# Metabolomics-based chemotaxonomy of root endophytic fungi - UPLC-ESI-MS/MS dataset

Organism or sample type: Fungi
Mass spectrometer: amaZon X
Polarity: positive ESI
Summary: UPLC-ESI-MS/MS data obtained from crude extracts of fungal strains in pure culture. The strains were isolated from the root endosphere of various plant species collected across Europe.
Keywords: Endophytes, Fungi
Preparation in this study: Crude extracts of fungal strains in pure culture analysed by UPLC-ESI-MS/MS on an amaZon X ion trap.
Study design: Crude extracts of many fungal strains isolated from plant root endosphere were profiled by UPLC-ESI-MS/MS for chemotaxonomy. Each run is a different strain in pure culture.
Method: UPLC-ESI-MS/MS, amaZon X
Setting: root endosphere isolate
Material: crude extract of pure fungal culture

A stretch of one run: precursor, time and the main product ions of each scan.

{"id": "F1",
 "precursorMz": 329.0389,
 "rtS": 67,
 "mz": [131.013, 191.038, 199.010, 213.000, 230.988, 255.119, 296.168, 297.083, 310.010, 311.133],
 "intensity": [11.6, 9.9, 100.0, 7.8, 88.9, 12.3, 8.1, 20.4, 10.8, 9.9]}

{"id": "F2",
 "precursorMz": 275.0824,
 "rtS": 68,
 "mz": [159.078, 175.130, 177.062, 181.127, 183.148, 203.053, 229.096, 245.121, 247.101, 257.129],
 "intensity": [9.0, 9.7, 100.0, 8.5, 7.4, 14.6, 9.0, 17.2, 19.9, 48.0]}

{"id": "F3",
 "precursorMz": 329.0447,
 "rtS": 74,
 "mz": [131.063, 159.002, 190.963, 198.977, 216.988, 218.053, 231.078, 297.016, 312.097, 313.131],
 "intensity": [17.3, 14.8, 14.8, 100.0, 11.7, 10.6, 68.4, 9.7, 8.3, 9.1]}

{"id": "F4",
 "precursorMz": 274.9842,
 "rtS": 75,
 "mz": [161.053, 177.049, 198.959, 203.059, 215.034, 221.065, 247.164, 255.133, 256.080, 257.123],
 "intensity": [9.3, 100.0, 10.1, 8.4, 9.3, 8.7, 27.7, 22.0, 9.9, 55.5]}

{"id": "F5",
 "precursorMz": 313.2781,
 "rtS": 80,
 "mz": [109.063, 123.133, 134.991, 149.063, 163.990, 173.021, 197.084, 239.220, 250.990, 257.119],
 "intensity": [100.0, 32.6, 39.6, 33.7, 35.7, 30.3, 32.8, 29.5, 34.7, 58.6]}

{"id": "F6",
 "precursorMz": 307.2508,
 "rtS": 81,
 "mz": [177.066, 273.100, 274.106, 275.133, 276.157],
 "intensity": [8.6, 13.9, 4.6, 100.0, 17.1]}

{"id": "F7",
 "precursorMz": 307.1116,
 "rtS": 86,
 "mz": [177.060, 273.141, 274.172, 275.117, 276.128],
 "intensity": [10.0, 18.3, 4.7, 100.0, 14.2]}

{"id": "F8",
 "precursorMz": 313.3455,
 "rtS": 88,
 "mz": [109.099, 233.209, 239.138, 247.062, 253.960, 257.205, 292.960, 293.153, 295.271, 295.910],
 "intensity": [100.0, 38.1, 41.3, 39.7, 44.4, 36.8, 45.8, 36.7, 75.3, 63.9]}

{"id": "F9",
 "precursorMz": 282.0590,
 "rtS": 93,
 "mz": [109.075, 135.071, 147.112, 150.075, 151.166, 171.145, 223.272, 247.208, 263.105, 265.123],
 "intensity": [40.0, 27.1, 55.7, 26.3, 26.9, 31.7, 26.0, 100.0, 64.7, 85.1]}

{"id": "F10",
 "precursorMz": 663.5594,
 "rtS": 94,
 "mz": [334.169, 495.122, 496.193, 551.305, 552.252, 607.289, 608.261, 608.469, 615.799, 616.870],
 "intensity": [7.4, 10.4, 19.5, 54.5, 23.5, 100.0, 17.0, 6.6, 9.3, 13.0]}

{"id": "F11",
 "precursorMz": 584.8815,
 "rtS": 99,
 "mz": [327.125, 409.057, 414.023, 426.063, 427.883, 438.986, 471.000, 536.978, 566.860, 582.439],
 "intensity": [48.9, 100.0, 44.8, 41.9, 39.7, 42.4, 33.2, 43.5, 40.5, 33.7]}

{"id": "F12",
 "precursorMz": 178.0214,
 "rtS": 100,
 "mz": [135.985, 150.049, 158.841],
 "intensity": [20.1, 19.3, 100.0]}

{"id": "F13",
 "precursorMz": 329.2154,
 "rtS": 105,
 "mz": [159.077, 191.042, 199.027, 230.185, 231.056, 267.116, 268.056, 309.178, 313.050, 315.053],
 "intensity": [9.5, 13.1, 100.0, 17.0, 99.4, 8.7, 10.2, 8.1, 10.0, 8.6]}

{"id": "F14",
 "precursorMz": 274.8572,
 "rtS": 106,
 "mz": [158.022, 177.071, 189.088, 200.991, 203.010, 231.171, 233.173, 247.043, 255.172, 257.091],
 "intensity": [11.5, 100.0, 15.9, 12.3, 31.4, 17.0, 12.0, 11.6, 9.4, 57.5]}

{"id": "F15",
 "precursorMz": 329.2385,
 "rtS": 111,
 "mz": [131.057, 191.133, 198.995, 229.211, 230.116, 231.025, 237.156, 275.866, 310.098, 311.264],
 "intensity": [26.9, 20.2, 74.6, 13.6, 14.7, 100.0, 13.6, 11.1, 12.6, 30.6]}

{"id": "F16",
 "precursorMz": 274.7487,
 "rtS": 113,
 "mz": [107.053, 144.013, 159.115, 175.106, 177.071, 203.024, 229.061, 247.195, 255.833, 257.083],
 "intensity": [12.9, 14.0, 14.2, 15.4, 100.0, 26.2, 12.4, 20.2, 13.0, 58.2]}

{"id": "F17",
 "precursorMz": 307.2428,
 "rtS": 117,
 "mz": [177.070, 273.147, 274.202, 275.096, 276.092],
 "intensity": [8.1, 10.4, 3.6, 100.0, 13.9]}

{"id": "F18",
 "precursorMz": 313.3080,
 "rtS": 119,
 "mz": [135.111, 187.209, 219.077, 221.038, 239.101, 257.082, 258.233, 267.084, 293.841, 295.099],
 "intensity": [46.2, 46.9, 44.7, 94.5, 100.0, 49.3, 71.3, 41.7, 60.8, 80.0]}

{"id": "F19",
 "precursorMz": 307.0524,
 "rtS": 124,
 "mz": [177.059, 273.090, 274.145, 275.113, 276.102],
 "intensity": [10.3, 15.1, 3.0, 100.0, 13.5]}

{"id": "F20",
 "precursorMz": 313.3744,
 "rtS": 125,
 "mz": [111.068, 151.084, 159.035, 193.991, 199.085, 205.053, 248.210, 250.992, 257.258, 296.796],
 "intensity": [53.8, 53.2, 51.3, 66.4, 63.4, 72.5, 50.2, 79.6, 100.0, 51.6]}

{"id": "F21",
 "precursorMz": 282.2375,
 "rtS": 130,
 "mz": [135.143, 137.067, 163.104, 170.043, 177.134, 245.270, 247.213, 248.171, 263.158, 265.196],
 "intensity": [18.4, 21.0, 19.0, 18.7, 33.3, 25.9, 80.9, 40.1, 99.7, 100.0]}

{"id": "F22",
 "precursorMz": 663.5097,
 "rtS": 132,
 "mz": [495.245, 496.278, 497.164, 550.871, 551.261, 552.313, 607.381, 608.327, 644.336, 646.685],
 "intensity": [25.3, 13.8, 7.1, 8.3, 100.0, 12.9, 64.4, 24.6, 8.8, 7.3]}

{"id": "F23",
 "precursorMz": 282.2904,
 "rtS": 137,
 "mz": [125.037, 149.140, 186.991, 212.174, 245.241, 247.236, 263.124, 263.928, 264.218, 265.137],
 "intensity": [25.4, 35.2, 29.1, 21.1, 21.2, 77.9, 32.8, 27.1, 22.0, 100.0]}

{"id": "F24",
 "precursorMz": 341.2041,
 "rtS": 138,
 "mz": [109.084, 243.743, 265.104, 267.313, 279.081, 282.850, 283.148, 285.220, 322.002, 323.206],
 "intensity": [58.2, 46.5, 52.1, 87.7, 71.2, 73.9, 85.8, 52.4, 100.0, 57.2]}

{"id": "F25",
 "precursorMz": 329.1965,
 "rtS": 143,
 "mz": [131.111, 199.003, 200.023, 213.055, 229.119, 231.049, 245.050, 255.061, 295.091, 299.147],
 "intensity": [19.3, 79.0, 22.3, 12.1, 10.6, 100.0, 11.7, 13.7, 13.8, 10.1]}

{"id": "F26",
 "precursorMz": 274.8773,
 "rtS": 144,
 "mz": [135.074, 175.078, 177.054, 203.028, 213.022, 213.985, 220.942, 247.174, 255.085, 257.138],
 "intensity": [12.0, 9.8, 100.0, 16.9, 10.5, 19.5, 12.1, 37.6, 11.0, 90.8]}

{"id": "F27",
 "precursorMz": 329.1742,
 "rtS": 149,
 "mz": [131.013, 159.034, 199.025, 230.052, 231.039, 297.034, 305.966, 309.721, 311.038, 313.053],
 "intensity": [13.6, 12.3, 90.4, 28.3, 100.0, 10.4, 10.0, 11.6, 15.1, 16.1]}

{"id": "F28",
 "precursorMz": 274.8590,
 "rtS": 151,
 "mz": [107.018, 177.057, 183.225, 187.109, 189.051, 215.141, 247.145, 255.230, 256.054, 257.078],
 "intensity": [11.7, 100.0, 13.2, 14.8, 18.8, 30.1, 31.5, 11.7, 11.9, 80.8]}

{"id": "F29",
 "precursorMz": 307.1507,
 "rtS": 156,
 "mz": [177.058, 273.117, 274.191, 275.116, 276.124],
 "intensity": [11.0, 14.3, 3.8, 100.0, 16.7]}

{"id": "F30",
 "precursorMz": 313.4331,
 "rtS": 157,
 "mz": [109.105, 135.101, 151.077, 156.991, 224.115, 231.113, 257.248, 259.179, 295.076, 295.857],
 "intensity": [100.0, 63.7, 39.1, 59.8, 35.8, 55.2, 58.4, 56.2, 67.0, 89.1]}

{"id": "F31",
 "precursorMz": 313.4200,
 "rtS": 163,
 "mz": [109.121, 137.139, 169.209, 239.203, 257.283, 258.074, 267.147, 295.144, 295.710, 296.056],
 "intensity": [73.2, 79.1, 82.9, 74.1, 98.2, 66.6, 77.7, 100.0, 75.7, 82.4]}

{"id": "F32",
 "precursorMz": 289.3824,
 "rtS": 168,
 "mz": [181.178, 207.135, 211.049, 228.928, 241.075, 244.022, 252.084, 258.075, 271.072, 272.834],
 "intensity": [9.1, 11.1, 52.7, 12.5, 28.4, 8.6, 13.9, 13.1, 100.0, 13.1]}

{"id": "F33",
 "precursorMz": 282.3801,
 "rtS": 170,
 "mz": [137.132, 139.109, 149.134, 163.041, 247.147, 248.172, 263.131, 263.959, 265.059, 265.245],
 "intensity": [24.2, 19.5, 52.4, 50.0, 64.3, 34.2, 100.0, 21.5, 72.4, 75.2]}

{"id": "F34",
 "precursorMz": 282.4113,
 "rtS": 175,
 "mz": [153.084, 162.928, 197.866, 247.199, 248.168, 259.868, 263.109, 263.960, 265.206, 266.217],
 "intensity": [13.2, 14.3, 18.3, 63.0, 14.9, 13.1, 19.9, 13.5, 100.0, 36.3]}

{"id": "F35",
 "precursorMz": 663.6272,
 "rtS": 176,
 "mz": [495.232, 496.155, 551.223, 552.288, 599.837, 607.347, 608.285, 618.023, 621.023, 644.125],
 "intensity": [21.9, 18.7, 100.0, 42.8, 9.6, 78.4, 34.4, 11.0, 13.2, 10.4]}

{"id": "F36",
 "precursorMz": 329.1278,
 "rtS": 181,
 "mz": [131.037, 134.021, 136.101, 198.968, 230.013, 231.036, 231.975, 271.209, 297.059, 309.195],
 "intensity": [26.8, 7.8, 12.1, 100.0, 10.1, 98.3, 11.6, 8.0, 8.6, 10.3]}

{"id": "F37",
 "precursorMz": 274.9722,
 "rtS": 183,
 "mz": [174.965, 177.060, 189.096, 204.010, 211.147, 231.079, 245.002, 247.135, 255.010, 257.127],
 "intensity": [11.9, 100.0, 75.8, 12.4, 14.3, 21.9, 20.1, 21.3, 21.0, 67.4]}

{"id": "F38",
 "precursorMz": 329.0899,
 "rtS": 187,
 "mz": [131.048, 157.084, 191.035, 198.987, 213.046, 230.065, 231.027, 237.119, 297.122, 311.050],
 "intensity": [29.5, 8.0, 16.5, 100.0, 12.4, 10.0, 66.5, 14.0, 9.6, 23.5]}

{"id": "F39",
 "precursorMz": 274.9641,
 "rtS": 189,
 "mz": [148.992, 177.048, 189.068, 191.151, 220.929, 222.033, 231.053, 247.128, 256.097, 257.080],
 "intensity": [22.5, 100.0, 44.9, 13.9, 18.1, 23.0, 13.3, 35.6, 21.7, 58.6]}

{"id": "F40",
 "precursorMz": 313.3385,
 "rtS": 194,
 "mz": [144.963, 149.116, 187.119, 200.039, 200.957, 227.116, 231.178, 278.053, 295.047, 297.272],
 "intensity": [100.0, 61.4, 53.5, 44.9, 47.6, 52.6, 69.3, 51.0, 51.0, 55.6]}

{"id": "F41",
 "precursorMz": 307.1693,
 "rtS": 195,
 "mz": [177.035, 273.101, 275.103, 276.141],
 "intensity": [5.9, 16.0, 100.0, 13.2]}

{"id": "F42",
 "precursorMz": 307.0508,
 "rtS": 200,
 "mz": [177.059, 257.145, 273.086, 274.104, 274.717, 275.107, 276.123],
 "intensity": [8.7, 3.7, 11.7, 4.4, 4.1, 100.0, 12.0]}

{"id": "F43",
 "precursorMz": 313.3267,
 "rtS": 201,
 "mz": [133.146, 144.891, 201.241, 215.053, 215.247, 257.275, 258.992, 297.093, 297.220, 310.930],
 "intensity": [47.2, 63.8, 46.5, 100.0, 90.4, 48.5, 66.8, 61.8, 47.4, 84.2]}

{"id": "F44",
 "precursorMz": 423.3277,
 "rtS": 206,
 "mz": [188.928, 317.078, 346.960, 367.318, 376.195, 376.989, 377.986, 404.175, 405.145, 406.046],
 "intensity": [40.9, 37.4, 78.4, 59.1, 77.1, 41.0, 90.4, 78.2, 73.7, 100.0]}

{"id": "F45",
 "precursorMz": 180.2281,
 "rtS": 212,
 "mz": [131.988, 152.080, 153.079, 158.144, 160.084, 161.015],
 "intensity": [12.0, 100.0, 14.4, 18.5, 37.8, 33.5]}

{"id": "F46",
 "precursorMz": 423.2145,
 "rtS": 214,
 "mz": [305.062, 323.127, 334.101, 335.990, 349.016, 377.116, 378.058, 379.089, 404.224, 405.049],
 "intensity": [26.8, 12.6, 59.1, 100.0, 16.2, 17.0, 75.3, 17.5, 21.7, 13.6]}

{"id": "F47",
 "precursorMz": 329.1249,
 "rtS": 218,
 "mz": [131.078, 191.107, 191.971, 199.020, 231.078, 239.262, 278.960, 286.972, 302.209, 311.074],
 "intensity": [11.4, 13.4, 16.5, 100.0, 100.0, 10.6, 8.6, 8.4, 8.2, 23.7]}

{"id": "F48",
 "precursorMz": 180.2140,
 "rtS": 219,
 "mz": [133.116, 149.053, 152.088, 160.865, 162.079],
 "intensity": [64.1, 81.9, 100.0, 30.9, 40.3]}

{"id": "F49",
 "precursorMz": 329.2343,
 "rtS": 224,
 "mz": [199.019, 230.092, 231.031, 232.068, 252.999, 283.333, 309.147, 310.076, 311.096, 313.057],
 "intensity": [85.0, 13.8, 100.0, 10.7, 12.4, 10.3, 18.3, 18.7, 20.9, 10.3]}

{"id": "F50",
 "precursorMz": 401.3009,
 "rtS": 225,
 "mz": [133.086, 177.061, 188.962, 195.151, 251.037, 295.123, 313.117, 339.033, 357.190, 383.086],
 "intensity": [100.0, 38.8, 42.3, 19.8, 21.6, 23.3, 36.2, 19.6, 29.2, 25.5]}

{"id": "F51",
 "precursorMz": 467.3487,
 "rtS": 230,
 "mz": [361.146, 407.124, 407.909, 423.192, 438.866, 448.296, 449.020, 449.258, 450.168, 452.734],
 "intensity": [26.2, 31.4, 19.5, 100.0, 18.9, 54.3, 28.2, 28.9, 23.5, 31.4]}

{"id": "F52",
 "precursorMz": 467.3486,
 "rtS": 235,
 "mz": [249.022, 336.166, 366.992, 423.152, 447.139, 448.162, 448.495, 449.206, 450.111, 451.073],
 "intensity": [27.1, 23.6, 47.2, 100.0, 33.0, 43.9, 26.4, 64.6, 44.4, 23.3]}

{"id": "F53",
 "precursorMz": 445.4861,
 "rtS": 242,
 "mz": [133.079, 145.092, 177.081, 239.140, 295.078, 357.191, 426.181, 427.040, 429.169, 442.366],
 "intensity": [100.0, 78.0, 100.0, 49.8, 74.9, 81.2, 62.7, 64.9, 87.9, 39.6]}

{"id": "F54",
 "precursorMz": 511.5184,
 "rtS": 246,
 "mz": [383.215, 405.159, 423.172, 449.206, 467.117, 468.305, 477.773, 481.303, 493.978, 500.961],
 "intensity": [17.3, 18.1, 21.3, 16.6, 100.0, 37.9, 16.8, 17.3, 17.1, 38.0]}

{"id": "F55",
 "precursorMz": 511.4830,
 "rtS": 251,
 "mz": [322.053, 361.129, 379.926, 449.133, 451.147, 458.931, 467.213, 468.151, 493.217, 494.134],
 "intensity": [27.6, 32.3, 70.8, 31.8, 28.2, 37.5, 100.0, 34.9, 62.8, 26.2]}

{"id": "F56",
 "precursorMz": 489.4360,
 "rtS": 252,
 "mz": [145.076, 177.051, 189.051, 239.080, 251.134, 283.107, 383.070, 401.247, 445.245, 471.194],
 "intensity": [42.5, 82.4, 44.2, 68.7, 37.9, 47.4, 49.1, 58.5, 100.0, 51.5]}

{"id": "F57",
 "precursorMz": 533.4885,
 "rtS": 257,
 "mz": [177.041, 188.902, 215.121, 221.085, 239.104, 265.109, 277.980, 427.196, 445.210, 489.235],
 "intensity": [88.8, 36.5, 48.5, 38.8, 54.5, 41.2, 35.8, 48.1, 100.0, 54.9]}

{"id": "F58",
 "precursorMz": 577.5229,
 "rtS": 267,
 "mz": [177.073, 215.016, 221.035, 239.104, 283.154, 327.148, 339.113, 383.142, 489.159, 533.233],
 "intensity": [71.4, 66.3, 62.3, 64.1, 63.8, 54.0, 56.3, 66.1, 100.0, 98.7]}

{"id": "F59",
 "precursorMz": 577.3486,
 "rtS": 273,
 "mz": [177.036, 215.009, 221.007, 327.138, 383.243, 414.340, 477.084, 489.178, 533.235, 558.114],
 "intensity": [51.6, 41.9, 46.2, 53.8, 36.0, 90.0, 41.3, 66.3, 100.0, 60.8]}

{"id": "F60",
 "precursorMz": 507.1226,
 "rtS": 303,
 "mz": [251.945, 265.021, 266.022, 409.043, 445.161, 465.163, 474.217, 488.182, 489.228, 490.191],
 "intensity": [7.5, 67.0, 6.8, 4.8, 6.7, 5.4, 14.9, 12.7, 100.0, 39.8]}
